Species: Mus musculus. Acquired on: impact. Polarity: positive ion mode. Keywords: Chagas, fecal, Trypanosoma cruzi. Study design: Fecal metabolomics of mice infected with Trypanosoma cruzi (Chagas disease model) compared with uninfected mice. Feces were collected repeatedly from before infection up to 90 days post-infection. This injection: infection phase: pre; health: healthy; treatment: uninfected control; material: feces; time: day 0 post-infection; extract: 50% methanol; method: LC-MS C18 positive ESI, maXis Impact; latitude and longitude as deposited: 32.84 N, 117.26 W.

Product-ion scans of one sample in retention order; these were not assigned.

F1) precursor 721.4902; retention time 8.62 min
masses: [87.0461,99.0843,103.0407,108.0893,115.0797,117.0943,135.1055,137.1131,157.1270,175.1380,176.1391,184.0755,186.1290,233.1759,313.2041,375.2070,389.2503,447.2929,491.2820,505.3328,549.3141,563.3704,621.4152,665.4139,679.4704,692.4721,692.9685,718.2274,718.4634,718.8015,719.1160,719.3805,719.4866,719.5311]
heights: [34.7,27.3,11.0,14.7,31.4,100.0,11.6,10.7,25.7,51.1,11.4,21.0,25.3,25.3,12.6,14.9,15.2,11.4,11.5,13.3,14.0,11.1,14.0,15.3,12.2,16.8,11.5,11.2,25.1,28.8,13.3,10.5,17.0,15.9]

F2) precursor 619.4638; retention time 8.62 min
masses: [87.0480,99.0829,108.0903,115.0778,117.0951,133.0905,137.1102,157.1064,157.1252,175.1350,177.1144,289.9464,393.9740,404.2276,413.9797,447.2919,455.9884,475.9921,477.9885,540.0056,541.0155,558.0184,617.4203]
heights: [27.0,26.2,28.9,16.2,51.4,13.3,10.7,11.4,13.8,36.3,9.1,9.0,11.4,9.7,12.7,10.6,13.9,12.0,22.5,100.0,13.6,19.5,20.2]

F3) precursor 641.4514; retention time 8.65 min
masses: [87.0473,99.0845,117.0938,131.0768,157.1249,159.1412,175.1361,186.1279,215.1471,233.1815,255.1593,313.1972,314.2047,331.2167,389.2489,390.2506,429.2920,447.2902,461.2701,505.3291,506.3353,563.3715,620.7369,621.0676,621.3819,621.4211,622.4172,639.3966,639.7374]
heights: [29.8,56.9,100.0,33.7,33.4,31.9,56.9,27.4,26.7,61.4,28.4,35.8,35.4,50.2,90.2,29.5,35.4,96.8,27.7,54.4,33.4,60.0,31.9,38.2,31.2,69.1,27.0,31.2,33.0]

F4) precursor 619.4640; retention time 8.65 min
masses: [79.0709,87.0471,108.0876,115.0798,117.0949,133.0888,157.1051,157.1256,159.1429,175.1367,176.1371,233.1759,313.2016,351.9623,389.2477,393.9731,413.9855,415.9742,447.2922,455.9928,475.9925,477.9871,525.2883,540.0071,558.0154,563.3796,583.3334,617.4246]
heights: [13.4,24.4,15.4,27.2,70.4,10.8,12.6,26.3,9.9,53.5,10.3,12.3,16.6,12.3,10.7,15.1,14.1,11.0,19.3,14.2,11.2,21.5,16.6,100.0,47.5,18.5,12.2,20.0]

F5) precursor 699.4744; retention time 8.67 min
masses: [87.0484,99.0819,108.0919,115.0775,117.0951,133.0883,157.1251,166.0922,175.1350,186.1291,233.1779,306.2789,371.2406,389.2589,419.2549,447.2544,447.2896,477.2969,505.3118,563.3484,564.3459,593.3970,621.3790,651.4234,670.4569,670.9593,671.4610,681.4300,695.9798,697.0865,697.4261,697.7548]
heights: [25.5,52.8,43.2,50.7,100.0,33.3,51.4,33.9,72.9,37.8,26.4,62.1,30.6,35.7,30.6,38.7,32.4,22.8,24.3,37.8,34.8,31.8,64.2,33.3,66.4,28.2,22.8,30.9,31.2,45.6,58.8,25.5]

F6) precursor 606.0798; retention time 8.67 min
masses: [87.0468,99.0866,117.0961,133.0888,157.1038,175.1358,177.1170,313.1981,331.2079,367.3175,389.2503,437.2384,447.2977,448.3000,481.2575,487.3264,491.3000,505.3352,520.3265,539.3003,563.3667,603.3802,604.3949]
heights: [30.0,27.6,68.5,37.8,39.3,100.0,37.8,31.8,44.8,35.1,63.7,25.8,56.5,29.4,31.8,24.0,30.0,31.2,27.6,26.7,23.1,27.0,56.5]

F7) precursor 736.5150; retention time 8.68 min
masses: [87.0493,89.0649,99.0856,108.0888,115.0784,117.0948,131.0726,133.0893,157.1262,175.1365,186.1274,233.1772,313.2023,331.2173,380.2493,389.2582,409.2682,409.7728,429.2853,438.2888,438.7919,447.3009,448.2906,467.3124,467.8020,496.3364,496.8326,505.3376,525.3449,554.3759,563.3745,583.3935,670.4604,679.4578,684.4482,699.4654]
heights: [33.3,26.7,54.6,25.0,65.1,96.1,42.5,40.1,31.8,100.0,66.5,68.5,26.7,35.7,26.2,59.7,95.2,39.8,49.7,84.9,41.5,60.2,27.4,58.3,46.4,74.5,38.1,69.7,43.2,45.6,37.4,50.3,31.6,44.2,24.5,57.1]

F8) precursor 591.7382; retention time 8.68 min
masses: [87.0487,95.0907,99.0852,115.0776,117.0939,157.1056,157.1238,175.1338,233.1802,261.2253,313.2006,331.2110,371.2404,389.2505,393.2150,437.2373,447.3006,498.3098,505.3403,563.3848,589.0389,589.3690,589.6880]
heights: [35.6,27.9,44.5,52.2,100.0,47.4,58.1,68.0,35.3,32.7,29.0,30.1,30.1,79.7,39.0,34.6,49.6,43.7,67.6,27.9,27.9,32.3,36.4]

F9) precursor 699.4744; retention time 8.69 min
masses: [81.0340,87.0498,89.0628,99.0830,115.0791,117.0588,117.0941,157.1027,157.1250,175.1355,177.1139,186.1269,233.1778,306.2793,313.2030,331.2093,371.2368,389.2199,389.2534,447.2895,477.3003,505.2972,505.3374,506.3077,535.3421,593.3825,621.3868,644.0952,651.4304,670.4601,670.9614,671.4596,679.4207,696.2192,697.4317,697.7489]
heights: [13.5,23.3,19.9,13.6,27.7,23.0,100.0,19.8,23.5,27.1,15.4,17.2,22.4,26.1,13.9,23.8,16.5,13.5,23.7,37.9,14.3,20.7,30.0,16.2,15.9,20.1,24.8,20.4,24.5,68.1,45.4,15.6,28.7,14.4,24.3,16.5]

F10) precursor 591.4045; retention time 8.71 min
masses: [89.0622,115.0773,117.0922,133.0951,175.1353,233.1761,279.2354,371.2402,389.2525,393.2102,440.2625,447.2908,505.3364,553.3260,588.3754,589.0312,589.4147]
heights: [38.0,59.3,77.3,56.0,100.0,50.9,42.6,43.5,72.2,71.8,50.9,81.0,60.2,36.1,74.5,38.0,40.3]

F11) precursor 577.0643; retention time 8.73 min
masses: [87.0470,89.0648,99.0843,115.0787,117.0956,144.0804,157.1060,175.1357,184.0753,233.1787,313.2000,331.2076,349.1849,389.2517,447.3013,505.3232,509.3043,545.3715,563.3730,567.3306,574.4352,575.3872]
heights: [72.4,53.8,63.8,95.7,63.8,52.9,44.3,91.4,55.2,61.0,39.5,61.4,57.2,100.0,58.1,85.7,37.6,44.8,37.6,46.7,42.4,69.5]

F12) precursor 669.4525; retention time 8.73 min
masses: [87.0482,89.0622,115.0795,117.0954,133.0877,157.1260,175.1357,177.1147,314.0859,355.0777,389.2481,447.2926,477.3017,505.3303,563.3939,610.0891,610.4035,667.7260]
heights: [68.4,34.6,36.3,100.0,48.9,54.8,54.4,64.1,40.1,40.1,39.7,33.8,38.4,46.0,33.8,42.2,71.3,48.5]

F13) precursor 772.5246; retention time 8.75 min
masses: [87.0484,99.0848,103.0438,108.0887,115.0784,117.0936,132.1041,137.1101,157.1250,175.1354,186.1239,233.1756,244.1686,291.2135,303.1458,331.2125,361.1828,389.2567,419.2690,447.2928,477.2648,505.3334,535.3121,561.3685,563.3759,593.3523,651.3900,692.4855,709.4420,743.5085,767.4814,768.4789,769.1418,769.4816]
heights: [35.2,33.9,15.4,43.8,43.1,100.0,12.0,16.9,57.8,45.9,15.1,48.9,11.7,21.5,12.8,19.1,23.9,17.0,14.8,37.3,23.6,13.9,15.8,12.9,19.9,25.0,24.2,13.3,17.3,26.7,19.1,12.8,17.6,12.8]

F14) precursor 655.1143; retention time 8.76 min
masses: [87.0464,89.0638,99.0845,117.0940,118.0960,133.0887,134.0914,157.1084,175.1364,177.1134,319.1755,331.2111,371.2413,374.2239,396.2437,407.2274,410.2323,419.2700,429.2911,447.2926,449.2747,505.3295,595.3611,595.7463,621.4187,630.3904,641.3786,641.4381,651.4302,652.0756,652.4033,653.0773,653.3941]
heights: [56.1,31.3,60.6,100.0,34.5,97.9,41.4,45.9,71.1,50.4,33.7,45.9,37.0,32.9,35.0,35.8,32.9,36.6,35.8,48.4,37.0,32.1,37.4,39.4,38.2,32.1,45.9,31.3,32.1,51.2,37.4,41.4,89.4]

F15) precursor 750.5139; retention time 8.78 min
masses: [87.0458,99.0852,103.0452,108.0892,115.0789,117.0953,137.1127,157.1078,157.1249,175.1361,233.1742,317.1604,375.2024,389.2476,433.2389,438.7919,447.2892,491.2882,518.3484,549.3254,564.3862,607.3552,608.3767,621.4249,665.4161,679.4622,692.7850,721.4916,723.4468,728.4700,747.1865,747.4886,747.8181,748.1512,748.4880,748.8209]
heights: [7.5,8.6,8.8,20.1,11.2,29.5,4.7,4.3,11.9,11.3,10.7,5.0,4.8,13.4,5.7,5.2,7.3,8.5,4.9,10.8,4.4,4.4,6.1,4.9,10.2,4.5,4.2,7.4,6.1,4.9,4.5,85.3,100.0,57.7,30.2,9.8]

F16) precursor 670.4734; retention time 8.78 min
masses: [87.0491,89.0640,99.0846,101.0661,108.0891,115.0787,117.0951,157.1253,175.1366,233.1801,331.2094,371.2368,372.2412,389.2509,390.2566,447.2944,503.3250,505.3329,563.3748,569.3181,610.0752,610.4048,610.7490,613.3385,621.3938,667.7369,668.0662,668.3968,668.7500]
heights: [50.5,29.0,42.7,24.7,32.0,49.2,100.0,50.2,61.0,55.6,46.8,29.3,21.0,74.7,22.3,65.6,22.6,32.5,59.1,26.9,75.8,51.6,28.2,23.7,30.9,57.2,53.5,44.4,56.2]

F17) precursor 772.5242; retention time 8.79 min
masses: [87.0462,99.0851,108.0874,115.0793,117.0953,131.0710,133.0882,157.1071,157.1230,175.1365,186.1285,233.1738,255.1586,375.2380,389.2491,429.2821,447.2960,505.3326,507.3168,565.3624,640.4132,651.3903,651.4186,709.4556,718.4628,718.8019,747.8132,769.4916]
heights: [20.1,39.7,11.9,13.2,100.0,16.5,27.0,21.0,18.5,71.7,23.5,34.2,15.4,19.1,21.5,12.7,33.9,13.5,21.3,15.1,12.1,11.9,15.5,12.2,17.3,13.2,16.2,12.2]

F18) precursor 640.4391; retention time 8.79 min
masses: [87.0492,89.0646,99.0853,108.0905,115.0757,117.0954,118.0956,133.0904,151.0900,157.1252,166.0922,175.1354,177.1160,302.1846,389.2539,447.2914,481.2652,505.3423,520.3303,542.2550,563.3759,595.3671,637.4056,638.1004]
heights: [44.0,31.6,36.9,34.8,34.5,71.7,28.9,33.0,24.7,36.0,23.5,100.0,26.8,26.2,29.8,63.4,31.2,43.8,30.4,24.1,34.5,23.8,38.4,29.8]

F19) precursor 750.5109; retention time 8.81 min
masses: [99.0844,103.0425,115.0799,117.0933,157.1252,175.1361,179.0989,186.1243,233.1791,313.2018,331.2088,375.2039,389.2508,402.2620,429.2844,447.2971,463.2829,491.2797,505.3410,549.3135,550.3295,554.3757,637.4286,670.4477,670.9633,721.4977,733.1379,737.5059,746.8408,747.4858,747.7394,747.8200,748.0255,748.1552,748.4818,748.8185]
heights: [9.7,7.2,10.3,28.7,21.7,31.6,12.5,8.4,8.9,10.4,7.1,10.1,12.5,9.8,7.7,15.6,7.7,10.1,12.7,8.8,9.8,6.8,6.8,7.5,6.8,14.5,9.2,6.8,9.6,83.5,8.7,100.0,7.7,65.8,29.8,20.3]

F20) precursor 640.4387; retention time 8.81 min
masses: [89.0656,99.0831,115.0775,117.0951,133.0878,157.1256,166.0906,175.1355,177.1159,313.2072,389.2491,447.2905,455.2686,491.3210,505.3368,513.3121,525.2849,563.3725,637.4150,637.7239,638.0510]
heights: [53.8,61.0,45.8,100.0,53.8,69.5,40.3,68.2,42.4,52.1,63.1,70.8,53.0,49.2,45.4,33.1,56.0,37.7,38.6,58.5,35.6]

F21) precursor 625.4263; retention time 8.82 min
masses: [59.0570,87.0470,99.0846,117.0939,133.0885,175.1352,177.1151,351.9655,371.2433,389.2524,393.9620,413.9782,415.9769,447.2978,455.9913,457.9811,475.9923,477.9841,481.2677,539.3087,540.0047,541.0015,558.0175,563.3633,564.3849,611.3622,621.4258,621.9252,622.0298,622.7219,623.0327,623.3919,623.7252]
heights: [2.0,3.4,1.6,6.1,2.5,5.2,2.4,2.0,1.6,3.0,1.9,3.4,1.9,1.9,3.3,2.0,2.4,4.3,2.2,1.6,12.4,1.6,2.6,1.6,1.5,2.1,2.2,2.7,100.0,1.6,23.0,2.0,1.7]

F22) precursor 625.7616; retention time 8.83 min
masses: [89.0643,99.0857,108.0906,115.0786,117.0945,133.0883,157.1251,175.1359,177.1155,331.2054,389.2455,393.2159,393.9738,447.2895,477.9875,505.3299,520.3225,539.3087,540.0052,540.3084,558.0137,563.3762,597.3446,611.3565,621.4163,622.0305,623.0361,623.1638,623.4020,624.0423]
heights: [12.3,12.9,7.7,22.0,30.2,14.4,17.5,16.3,13.7,7.7,14.4,8.6,8.2,13.8,8.9,15.0,11.8,14.2,21.5,7.7,9.8,8.3,14.7,7.7,10.7,86.3,100.0,7.6,10.7,25.4]

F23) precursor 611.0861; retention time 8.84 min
masses: [87.0489,89.0614,117.0947,133.0899,157.1253,175.1332,177.1147,233.1765,313.1987,331.2114,360.2075,377.2151,389.2513,393.2060,407.1913,418.2395,447.2948,495.2730,505.3309,521.3207,553.3170,563.3261,563.3718,608.0440,608.3812,608.7184,609.3389]
heights: [47.9,56.4,100.0,99.3,59.6,45.7,37.2,78.7,53.9,44.0,31.2,37.6,45.7,44.7,34.4,33.3,57.8,30.9,39.0,31.2,30.1,46.1,39.4,60.6,68.4,32.3,94.3]

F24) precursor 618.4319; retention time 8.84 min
masses: [87.0482,89.0636,99.0835,115.0799,117.0946,118.0992,133.0892,157.1257,175.1367,176.1429,177.1160,221.1428,331.2078,389.2540,393.9714,404.2383,447.2887,448.3049,476.0014,477.9926,495.2815,505.3360,506.3348,540.0041,549.3541,553.3218,558.0123,563.3698,596.0516,596.3844,611.3608,615.3078,615.3941,615.7279,616.0621,616.3987]
heights: [19.8,12.2,10.5,12.4,35.9,9.3,25.8,12.4,15.1,7.2,10.9,7.7,8.3,22.4,8.7,7.5,21.5,7.8,11.6,21.1,7.8,23.4,7.4,58.0,7.1,7.8,16.7,11.6,11.2,8.9,15.3,7.9,89.4,100.0,57.6,23.2]

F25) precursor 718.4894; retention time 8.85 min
masses: [81.0358,87.0477,89.0626,99.0844,108.0904,115.0783,117.0595,117.0938,133.0874,137.1099,157.1250,175.1347,177.1158,186.1275,233.1449,233.1791,313.1648,389.2165,389.2526,447.2550,448.2619,505.3012,506.3236,563.3423,564.3505,603.4193,621.3755,622.3818,637.4176,659.4471,679.4205,681.4378,714.9838,715.4738,716.4469]
heights: [23.3,37.0,16.5,37.7,22.9,37.3,38.0,100.0,28.7,15.3,46.5,64.6,23.1,17.5,21.4,32.1,21.9,37.9,35.4,44.1,23.4,55.8,16.3,59.9,17.0,14.8,47.6,29.4,14.6,16.1,47.2,15.8,23.3,15.6,17.7]

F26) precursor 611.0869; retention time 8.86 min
masses: [87.0476,99.0838,115.0797,117.0938,133.0872,137.1075,157.1063,157.1271,175.1360,177.1154,331.2162,377.2188,382.2259,389.2536,390.2578,433.2775,437.2403,441.2731,447.2926,495.2716,505.3369,506.3392,553.3168,567.3431,609.3439]
heights: [49.4,51.7,20.2,100.0,43.2,19.5,19.1,26.8,47.9,20.8,25.9,20.2,19.1,56.3,18.6,18.6,18.6,25.9,21.5,26.2,38.6,18.6,42.8,21.1,90.2]

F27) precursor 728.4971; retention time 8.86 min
masses: [81.0369,87.0476,99.0840,108.0895,115.0782,117.0621,117.0949,137.1093,157.1256,166.1323,175.1359,177.1176,186.1288,195.1524,215.1465,233.1767,291.2167,313.2000,331.2094,371.2446,389.2234,389.2515,447.2894,448.2944,505.3297,535.3468,563.3489,563.3784,564.3628,621.4058,679.4401,699.4742,699.9785,700.4948,703.7833,704.1388]
heights: [20.4,31.1,24.9,34.3,34.9,12.4,99.5,30.0,38.9,13.4,100.0,15.6,20.9,22.3,17.7,40.9,16.8,29.2,21.1,18.1,13.7,29.7,33.0,20.5,35.7,13.3,23.7,31.8,12.9,19.6,18.4,23.2,15.5,12.4,14.6,14.8]

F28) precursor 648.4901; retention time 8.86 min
masses: [81.0742,87.0438,99.0831,108.0888,115.0793,117.0956,133.0896,137.1112,157.1250,175.1359,233.1792,309.2283,505.3333,607.3724,625.4220,626.0665,645.0784]
heights: [26.9,34.4,30.5,42.1,32.5,100.0,32.0,21.7,50.7,41.1,19.1,17.0,19.8,16.8,20.0,28.6,25.2]

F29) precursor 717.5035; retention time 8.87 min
masses: [87.0500,97.0689,99.0842,108.0901,115.0780,117.0574,117.0934,133.0876,157.1243,175.0976,175.1367,233.1389,233.1755,255.1606,291.1838,313.1669,331.1706,371.2434,389.2164,390.2173,447.2584,447.2908,505.3000,563.3397,564.3456,621.3760,622.3820,677.4231,679.3840,679.4238,680.4297,714.4798,714.9865]
heights: [54.2,19.7,48.4,40.2,59.0,77.1,100.0,24.1,37.2,23.3,73.7,24.7,31.7,23.1,23.7,20.1,27.7,22.5,53.6,19.1,76.9,49.6,78.3,44.2,26.5,85.5,25.5,21.9,20.7,55.8,23.3,27.3,26.1]

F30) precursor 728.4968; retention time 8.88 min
masses: [87.0480,99.0838,108.0908,115.0784,117.0590,117.0941,133.0883,137.1088,157.1230,159.1407,175.1354,186.1265,197.1171,215.1485,233.1757,291.2198,313.1978,331.2122,371.2437,389.2188,389.2528,419.2627,447.2542,447.2936,477.3046,505.3312,563.3389,563.3792,564.3723,621.4084,651.4243,674.4484,679.4518,699.4770,700.4839,709.4709]
heights: [28.5,31.3,60.3,36.8,14.5,100.0,14.4,36.9,33.7,15.6,59.0,26.5,14.3,17.1,21.2,17.1,32.0,14.2,15.0,18.8,59.8,17.1,39.4,40.0,18.0,34.7,13.6,31.3,19.3,25.5,16.9,19.0,25.9,24.1,16.6,12.8]

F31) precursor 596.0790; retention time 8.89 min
masses: [87.0475,89.0633,99.0854,108.0892,115.0794,117.0937,133.0876,157.1047,175.1363,177.1141,233.1788,313.1995,331.2094,389.2427,393.2100,405.2451,447.2986,448.2969,451.2520,462.2644,505.3351,506.3405,509.2939,512.3076,523.3141,563.3766,567.3467,581.3483,593.3640]
heights: [28.0,27.2,46.3,40.8,30.4,100.0,26.6,26.0,79.8,38.7,30.1,29.8,30.1,38.7,42.5,27.2,46.0,26.9,62.7,27.5,39.6,32.1,60.1,33.8,25.7,29.5,24.3,30.4,24.6]

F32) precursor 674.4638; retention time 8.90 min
masses: [87.0491,89.0651,108.0913,115.0782,117.0971,133.0893,144.0797,157.1275,166.0948,175.1364,177.1151,186.1241,389.2429,403.2512,407.2269,425.2605,435.2549,437.2341,475.2939,477.2966,565.3572,614.7480,623.3973,670.4503,670.9572,671.2018,671.4612,671.9626,672.1032,672.4006,672.4546]
heights: [8.2,5.8,5.2,8.0,10.2,11.3,4.8,7.4,5.2,8.5,4.5,5.4,8.0,5.2,4.5,4.7,6.6,5.0,4.6,5.8,5.5,4.9,6.2,6.9,100.0,5.1,77.2,32.4,5.5,4.7,8.2]

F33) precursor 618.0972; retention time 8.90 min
masses: [99.0853,103.0420,115.0785,117.0940,144.0796,157.1280,175.1343,233.1770,371.2388,375.7168,389.2538,391.9797,413.9832,433.2575,447.2865,475.9951,477.9942,505.3295,540.0044,549.3582,553.3257,558.0183,596.0605,596.3817,611.3713,615.0696,615.3957,615.7301,616.0648,616.4035]
heights: [16.7,17.1,21.5,100.0,16.3,16.9,24.7,17.9,15.3,17.3,19.7,17.5,23.7,15.5,23.3,25.5,40.6,44.6,87.4,18.9,20.7,48.4,31.1,21.5,19.3,15.7,76.1,80.7,41.8,16.5]

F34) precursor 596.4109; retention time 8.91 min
masses: [87.0471,99.0851,117.0941,133.0894,144.0778,157.1080,157.1244,175.1335,177.1136,195.1180,233.1771,310.3099,331.2072,371.2430,389.2499,390.2572,393.2097,429.2818,445.2744,447.2939,505.3311,509.2886,512.3340,534.8328,561.3630,563.3812,567.3412,593.3827,594.0355]
heights: [47.7,52.1,100.0,57.7,23.2,28.2,45.0,43.8,33.5,23.5,34.7,34.4,55.6,37.1,47.4,25.6,44.7,25.0,23.5,89.1,92.1,27.4,33.8,24.4,23.2,69.4,35.0,33.8,35.6]

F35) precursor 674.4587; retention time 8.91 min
masses: [87.0492,99.0839,108.0910,117.0946,133.0899,144.0795,175.1350,177.1169,324.1882,389.2406,405.2450,447.2762,451.2527,595.3693,614.7584,615.0867,625.3771,641.4298,641.9323,670.4476,670.7131,670.9570,671.4568,671.9584,672.4018,672.4534,672.7328,672.9301]
heights: [7.2,9.3,6.9,18.0,18.4,7.8,13.2,7.1,6.3,7.0,6.8,7.0,6.5,6.5,11.6,9.4,6.5,6.1,6.6,7.0,8.1,100.0,70.0,23.4,7.1,7.6,18.6,6.0]

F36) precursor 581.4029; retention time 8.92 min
masses: [87.0495,115.0766,117.0946,133.0881,144.0811,157.1242,175.1342,177.1167,233.1789,299.1382,313.2084,331.2122,349.1864,350.1896,389.2551,390.2533,421.2381,447.2976,465.2700,505.3292,523.3116,551.3369,579.3924]
heights: [65.8,39.8,98.0,59.9,36.2,31.9,89.4,54.7,42.1,35.4,49.6,32.3,58.3,46.1,100.0,36.6,31.5,53.9,45.7,61.4,74.4,30.7,35.4]

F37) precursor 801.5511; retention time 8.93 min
masses: [87.0471,99.0839,103.0415,108.0917,115.0778,117.0944,118.0962,147.0694,157.1074,157.1251,173.1187,175.1352,191.1333,201.1128,205.1122,215.1473,230.1298,233.1764,389.2509,419.2243,447.2894,461.2714,463.2872,475.3118,477.3048,504.3263,505.3325,533.3551,535.3387,563.3788,593.3494,650.4340,744.8547,767.4928,772.5195,799.5307]
heights: [56.3,43.4,27.0,27.8,42.6,93.4,24.0,24.5,32.7,78.2,25.3,100.0,25.1,28.0,21.3,23.0,23.4,59.3,74.3,28.5,47.2,22.8,19.2,24.3,21.7,39.4,37.8,43.9,19.6,32.9,26.8,21.3,25.5,29.5,25.7,21.5]

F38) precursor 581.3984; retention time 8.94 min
masses: [87.0462,99.0832,117.0957,133.0885,175.1345,255.1565,299.1395,313.1948,331.2113,349.1828,389.2481,425.7672,447.2952,466.2677,505.3443,537.3207,563.3698]
heights: [9.6,12.0,28.3,12.3,14.4,10.5,100.0,11.5,19.9,19.0,16.8,9.8,26.9,14.7,10.2,13.8,11.0]

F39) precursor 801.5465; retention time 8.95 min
masses: [99.0857,103.0428,108.0898,115.0785,117.0938,137.1102,157.1120,157.1241,175.1349,186.1244,215.1644,233.1735,291.2195,371.2445,389.2589,417.7679,419.2214,419.2613,424.2826,447.2972,477.2681,504.3292,505.3311,533.3583,535.3219,547.3546,563.3751,593.3481,651.3937,709.4453,737.4997,745.1823,752.5021,765.5208,767.4796,798.7831]
heights: [22.7,38.3,39.2,39.2,74.4,21.0,32.1,45.0,100.0,32.1,20.6,23.1,23.1,23.1,31.3,23.1,32.9,20.2,19.8,40.4,21.7,28.8,33.8,23.3,22.3,20.4,50.6,20.4,44.6,29.4,20.8,32.1,24.2,22.1,31.4,22.9]

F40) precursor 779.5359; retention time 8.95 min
masses: [87.0480,99.0839,108.0889,115.0794,117.0941,133.0858,137.1111,157.1074,157.1230,158.1313,166.1309,175.1359,177.1167,185.1146,186.1286,233.1772,234.1814,291.2220,313.2017,317.1576,331.2102,389.2505,429.2873,447.2879,491.2897,505.3368,506.3370,563.3668,607.3666,621.4180,679.4644,709.4803,723.4527,737.5026,776.1604,776.4933]
heights: [39.1,32.8,40.1,36.8,100.0,17.7,32.3,29.8,44.1,19.9,50.6,75.4,24.7,14.8,21.9,78.1,17.2,16.8,25.5,24.4,24.5,17.2,21.9,17.7,20.3,47.2,16.3,16.5,16.5,25.0,20.5,16.3,31.8,26.2,23.5,17.5]
